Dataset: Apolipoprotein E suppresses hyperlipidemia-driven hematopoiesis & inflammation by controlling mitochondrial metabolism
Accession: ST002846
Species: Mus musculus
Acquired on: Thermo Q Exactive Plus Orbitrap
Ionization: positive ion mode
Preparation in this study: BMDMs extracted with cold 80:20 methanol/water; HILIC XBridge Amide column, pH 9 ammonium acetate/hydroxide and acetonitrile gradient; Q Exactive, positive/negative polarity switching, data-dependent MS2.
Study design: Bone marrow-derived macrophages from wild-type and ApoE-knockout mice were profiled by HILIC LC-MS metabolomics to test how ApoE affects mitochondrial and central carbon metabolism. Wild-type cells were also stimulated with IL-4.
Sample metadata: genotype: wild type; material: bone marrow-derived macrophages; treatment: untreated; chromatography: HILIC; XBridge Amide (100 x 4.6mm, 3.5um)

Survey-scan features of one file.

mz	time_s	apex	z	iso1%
106.086	518	2.9e5	-	-
164.128	518	2.6e5	-	-
211.273	518	2.3e5	-	-
307.096	518	2.1e5	-	-
211.012	518	1.8e5	-	-
243.918	518	1.3e5	-	-
195.996	518	1.0e5	-	-
276.144	518	9.4e4	-	-
196.004	518	5.9e4	-	-
169.986	519	9.4e5	-	-
202.969	519	7.0e5	-	-
246.022	519	6.5e5	-	-
137.071	519	3.0e5	-	-
330.010	519	2.8e5	-	-
332.956	519	2.2e5	-	-
295.000	519	1.4e5	-	-
287.048	519	1.1e5	-	-
205.999	519	1.0e5	-	-
360.957	519	9.9e4	-	-
149.956	519	9.9e4	-	-
204.995	519	9.8e4	-	-
265.017	519	9.8e4	-	-
241.154	521	1.2e6	1	13
118.123	521	9.2e5	-	-
398.033	521	5.7e5	-	-
189.030	521	4.2e5	-	-
230.044	521	2.4e5	-	-
262.977	521	1.9e5	-	-
163.969	521	1.4e5	-	-
326.939	521	1.4e5	-	-
261.889	521	1.2e5	-	-
239.977	521	1.0e5	-	-
126.034	521	9.5e4	-	-
314.032	521	8.8e4	-	-
84.081	521	6.9e4	-	-
126.027	523	1.3e6	1	13
375.098	523	1.0e6	1	10
237.979	523	9.5e5	-	-
310.974	523	7.3e5	-	-
282.119	523	6.6e5	-	-
435.989	523	3.9e5	-	-
304.061	523	3.8e5	-	-
125.968	523	3.3e5	-	-
196.952	523	3.3e5	-	-
156.042	523	3.1e5	-	-
446.135	523	2.6e5	-	-
273.018	523	2.2e5	-	-
350.111	523	2.1e5	-	-
561.003	523	1.7e5	-	-
346.071	523	1.7e5	-	-
164.976	523	1.3e5	-	-
475.942	523	8.9e4	-	-
277.104	523	8.9e4	-	-
437.985	523	8.2e4	-	-
539.022	524	1.1e6	-	-
108.011	524	7.1e5	-	-
402.097	524	6.0e5	-	-
511.900	524	4.3e5	-	-
473.945	524	3.8e5	-	-
393.077	524	3.4e5	-	-
331.061	524	3.4e5	-	-
156.079	524	3.4e5	-	-
286.105	524	3.2e5	-	-
350.927	524	3.2e5	-	-
518.092	524	2.6e5	-	-
261.946	524	2.6e5	-	-
302.972	524	2.5e5	-	-
259.892	524	2.4e5	-	-
501.065	524	2.4e5	-	-
541.018	524	2.3e5	-	-
245.115	524	2.1e5	-	-
378.046	524	2.1e5	-	-
701.989	524	2.1e5	-	-
185.059	524	2.1e5	-	-
267.963	524	1.9e5	-	-
664.035	524	1.7e5	-	-
318.076	524	1.1e5	-	-
80.964	524	1.0e5	-	-
400.028	524	7.5e4	-	-
136.933	526	6.9e5	-	-
576.977	526	6.7e5	-	-
127.019	526	5.9e5	-	-
614.932	526	4.9e5	-	-
288.992	526	3.7e5	-	-
125.970	526	3.7e5	-	-
165.930	526	3.5e5	-	-
163.970	526	3.5e5	-	-
223.972	526	3.4e5	-	-
126.006	526	3.4e5	-	-
126.030	526	2.5e5	-	-
126.040	526	2.5e5	-	-
616.928	526	2.3e5	-	-
739.946	526	1.9e5	-	-
578.974	526	1.8e5	-	-
457.899	526	1.5e5	-	-
777.901	526	1.4e5	-	-
245.968	526	1.4e5	-	-
143.043	526	1.3e5	-	-
357.869	526	1.3e5	-	-
448.904	526	1.1e5	-	-
365.939	526	1.1e5	-	-
312.971	526	8.7e4	-	-
126.028	528	5.5e5	-	-
690.843	528	4.7e5	-	-
652.888	528	4.3e5	-	-
446.907	528	4.0e5	-	-
126.075	528	3.7e5	-	-
163.972	528	3.3e5	-	-
627.848	528	2.9e5	-	-
164.977	528	2.8e5	-	-
285.934	528	2.7e5	-	-
280.949	528	2.2e5	-	-
80.987	528	2.1e5	-	-
544.884	528	2.0e5	-	-
352.958	528	1.8e5	-	-
126.013	528	1.8e5	-	-
84.911	528	1.8e5	-	-
167.972	528	1.5e5	-	-
62.060	528	1.4e5	-	-
450.935	528	1.2e5	-	-
163.900	528	8.7e4	-	-
527.874	529	1.3e6	1	9
126.026	529	1.0e6	-	-
189.988	529	7.9e5	-	-
466.909	529	7.8e5	-	-
201.943	529	5.3e5	-	-
531.902	529	5.2e5	-	-
438.836	529	4.6e5	-	-
370.929	529	4.2e5	-	-
201.941	529	4.1e5	-	-
287.964	529	3.7e5	-	-
205.928	529	3.4e5	-	-
368.898	529	2.8e5	-	-
654.885	529	2.8e5	-	-
692.841	529	2.7e5	-	-
440.834	529	2.5e5	-	-
385.941	529	2.5e5	-	-
201.946	529	2.3e5	-	-
383.911	529	2.3e5	-	-
694.870	529	2.0e5	-	-
377.871	529	1.5e5	-	-
601.806	529	1.4e5	-	-
281.891	529	1.4e5	-	-
202.041	529	1.3e5	-	-
79.982	529	9.8e4	-	-
291.975	529	9.1e4	-	-
564.852	529	7.7e4	-	-
166.951	531	1.3e6	-	-
401.915	531	1.3e6	1	16
79.991	531	1.1e6	-	-
136.945	531	8.1e5	-	-
625.850	531	5.3e5	-	-
499.892	531	4.1e5	-	-
202.933	531	3.9e5	-	-
79.992	531	3.6e5	-	-
564.885	531	3.3e5	-	-
234.927	531	3.2e5	-	-
279.894	531	2.6e5	-	-
468.907	531	2.5e5	-	-
163.985	531	2.5e5	-	-
126.076	531	2.2e5	-	-
629.877	531	2.2e5	-	-
136.958	531	2.1e5	-	-
727.855	531	1.9e5	-	-
372.960	531	1.8e5	-	-
533.900	531	1.8e5	-	-
788.819	531	1.5e5	-	-
164.935	531	1.5e5	-	-
152.935	531	1.5e5	-	-
79.963	531	1.4e5	-	-
279.861	531	1.3e5	-	-
343.946	531	1.2e5	-	-
466.875	531	1.1e5	-	-
560.857	533	1.1e6	1	10
140.936	533	9.4e5	-	-
381.913	533	8.8e5	-	-
277.863	533	8.1e5	-	-
658.834	533	6.9e5	-	-
373.843	533	6.4e5	-	-
278.952	533	6.3e5	-	-
201.926	533	5.6e5	-	-
479.891	533	4.4e5	-	-
375.840	533	4.1e5	-	-
756.809	533	3.9e5	-	-
303.906	533	3.5e5	-	-
136.880	533	3.3e5	-	-
723.827	533	3.3e5	-	-
660.832	533	2.7e5	-	-
401.883	533	2.7e5	-	-
758.807	533	2.6e5	-	-
137.001	533	2.5e5	-	-
597.868	533	2.5e5	-	-
662.861	533	2.1e5	-	-
536.813	533	2.1e5	-	-
98.000	533	1.9e5	-	-
359.923	533	1.9e5	-	-
538.810	533	1.8e5	-	-
725.824	533	1.6e5	-	-
198.959	533	1.6e5	-	-
140.942	533	1.5e5	-	-
354.952	533	1.5e5	-	-
442.863	533	1.4e5	-	-
378.926	533	1.4e5	-	-
201.918	533	1.3e5	-	-
201.827	533	1.3e5	-	-
234.782	533	1.1e5	-	-
740.836	533	1.1e5	-	-
481.888	533	1.1e5	-	-
593.841	534	1.2e6	1	18
238.913	534	1.2e6	-	-
196.961	534	9.6e5	-	-
212.870	534	8.1e5	-	-
116.891	534	7.8e5	-	-
336.890	534	7.5e5	-	-
691.816	534	6.6e5	-	-
79.987	534	4.6e5	-	-
693.814	534	3.9e5	-	-
289.959	534	3.7e5	-	-
79.987	534	3.6e5	-	-
471.820	534	3.1e5	-	-
193.980	534	3.0e5	-	-
208.014	534	2.9e5	-	-
70.065	534	2.8e5	-	-
577.867	534	2.6e5	-	-
79.993	534	2.4e5	-	-
569.797	534	2.3e5	-	-
318.878	534	2.3e5	-	-
121.016	534	2.3e5	-	-
387.936	534	2.2e5	-	-
165.967	534	2.2e5	-	-
473.817	534	2.2e5	-	-
220.901	534	2.1e5	-	-
264.928	534	2.0e5	-	-
499.860	534	2.0e5	-	-
168.949	534	1.9e5	-	-
77.926	534	1.9e5	-	-
319.019	534	1.7e5	-	-
854.784	534	1.7e5	-	-
789.792	534	1.6e5	-	-
394.904	534	1.6e5	-	-
80.016	534	1.4e5	-	-
791.791	534	1.4e5	-	-
139.915	534	1.3e5	-	-
377.838	534	9.4e4	-	-
136.946	536	1.1e6	-	-
626.823	536	8.7e5	-	-
628.822	536	4.8e5	-	-
434.866	536	2.9e5	-	-
724.800	536	2.7e5	-	-
122.924	536	2.6e5	-	-
490.883	536	2.2e5	-	-
138.932	536	2.2e5	-	-
136.949	536	2.1e5	-	-
136.936	538	1.1e6	-	-
512.874	538	7.4e5	-	-
392.906	538	7.2e5	-	-
406.826	538	7.1e5	-	-
408.824	538	4.8e5	-	-
504.803	538	4.3e5	-	-
610.849	538	3.5e5	-	-
282.980	538	3.4e5	-	-
312.845	538	3.2e5	-	-
506.801	538	3.1e5	-	-
514.872	538	3.0e5	-	-
136.922	538	2.3e5	-	-
532.844	538	1.9e5	-	-
602.780	538	1.9e5	-	-
604.777	538	1.8e5	-	-
390.852	538	1.7e5	-	-
136.951	538	1.7e5	-	-
279.952	538	1.4e5	-	-
178.873	538	1.3e5	-	-
312.902	538	1.3e5	-	-
125.071	538	6.9e4	-	-
176.875	539	5.4e5	-	-
94.930	539	3.4e5	-	-
313.106	539	2.6e5	-	-
474.907	539	1.8e5	-	-
284.805	539	9.5e4	-	-
84.057	539	7.3e4	-	-
294.929	541	1.1e6	-	-
279.110	541	9.7e5	-	-
156.078	541	6.9e5	-	-
292.875	541	5.5e5	-	-
376.929	541	4.8e5	-	-
284.992	541	3.0e5	-	-
294.873	541	2.4e5	-	-
296.927	541	1.8e5	-	-
446.135	541	1.4e5	-	-
242.090	541	1.3e5	-	-
496.900	541	1.2e5	-	-
148.940	541	1.1e5	-	-
108.068	541	9.7e4	-	-
129.102	541	9.1e4	-	-
318.076	541	7.9e4	-	-
196.896	541	7.7e4	-	-
387.180	541	7.6e4	-	-
281.090	543	1.1e6	-	-
265.111	543	1.0e6	1	13
118.123	543	5.8e5	-	-
398.923	543	4.1e5	-	-
210.053	543	3.5e5	-	-
241.155	543	3.5e5	-	-
194.899	543	1.9e5	-	-
158.165	543	1.7e5	-	-
160.901	543	1.6e5	-	-
247.166	543	1.5e5	-	-
129.139	543	1.2e5	-	-
176.008	543	1.2e5	-	-
184.045	543	1.1e5	-	-
352.126	543	1.1e5	-	-
224.088	543	9.3e4	-	-
199.180	543	8.0e4	-	-
350.111	543	7.7e4	-	-
277.104	543	7.1e4	-	-
382.949	544	9.8e5	-	-
161.993	544	4.5e5	-	-
360.957	544	4.4e5	-	-
302.944	544	4.3e5	-	-
98.919	544	4.2e5	-	-
180.987	544	3.9e5	-	-
144.042	544	3.1e5	-	-
150.977	544	2.4e5	-	-
141.066	544	1.1e5	-	-
219.026	544	1.1e5	-	-
229.155	544	1.1e5	-	-
337.142	544	8.5e4	-	-
169.986	546	1.3e6	-	-
260.928	546	1.3e6	-	-
263.137	546	4.3e5	-	-
262.925	546	4.2e5	-	-
424.934	546	3.6e5	-	-
178.925	546	3.4e5	-	-
206.027	546	3.0e5	-	-
180.978	546	2.0e5	-	-
612.983	548	1.1e6	-	-
344.984	548	9.8e5	-	-
262.981	548	9.7e5	-	-
694.985	548	8.8e5	-	-
426.987	548	6.2e5	-	-
247.004	548	5.9e5	-	-
329.007	548	5.8e5	-	-
251.989	548	5.8e5	-	-
333.992	548	4.9e5	-	-
123.971	548	4.3e5	-	-
508.990	548	4.2e5	-	-
174.014	548	3.0e5	-	-
359.124	548	2.5e5	-	-
230.096	548	1.9e5	-	-
386.123	548	1.6e5	-	-
121.974	549	1.3e6	-	-
176.066	549	4.2e5	-	-
858.989	549	3.1e5	-	-
160.034	549	2.2e5	-	-
162.050	551	5.8e5	-	-
203.978	551	4.5e5	-	-
203.053	551	4.4e5	-	-
64.010	551	2.7e5	-	-
164.948	553	1.1e6	-	-
172.980	553	5.5e5	-	-
105.031	553	4.0e5	-	-
247.016	553	3.1e5	-	-
251.032	553	2.5e5	-	-
132.987	553	2.3e5	-	-
252.078	553	2.3e5	-	-
818.973	554	9.2e5	-	-
217.005	554	8.5e5	-	-
336.985	554	6.9e5	-	-
381.012	554	4.3e5	-	-
128.070	554	2.9e5	-	-
266.952	554	2.9e5	-	-
244.053	554	2.7e5	-	-
62.486	554	2.1e5	-	-
67.248	556	9.7e5	-	-
299.009	556	9.5e5	-	-
186.981	556	8.9e5	-	-
104.986	556	6.1e5	-	-
87.749	556	5.8e5	-	-
418.989	556	5.8e5	-	-
762.517	556	5.1e5	-	-
148.023	556	5.0e5	-	-
186.976	556	4.9e5	-	-
104.999	556	4.6e5	-	-
463.015	556	4.3e5	-	-
582.994	556	4.2e5	-	-
738.968	556	4.1e5	-	-
104.984	556	2.8e5	-	-
516.986	556	2.2e5	-	-
75.556	556	1.7e5	-	-
350.972	558	7.1e5	-	-
831.493	558	6.5e5	-	-
268.833	558	6.5e5	-	-
749.988	558	5.5e5	-	-
206.040	558	5.0e5	-	-
600.018	558	4.5e5	-	-
105.001	558	3.7e5	-	-
271.068	558	2.9e5	-	-
64.010	559	4.4e5	-	-
820.971	559	3.3e5	-	-
746.998	559	2.4e5	-	-
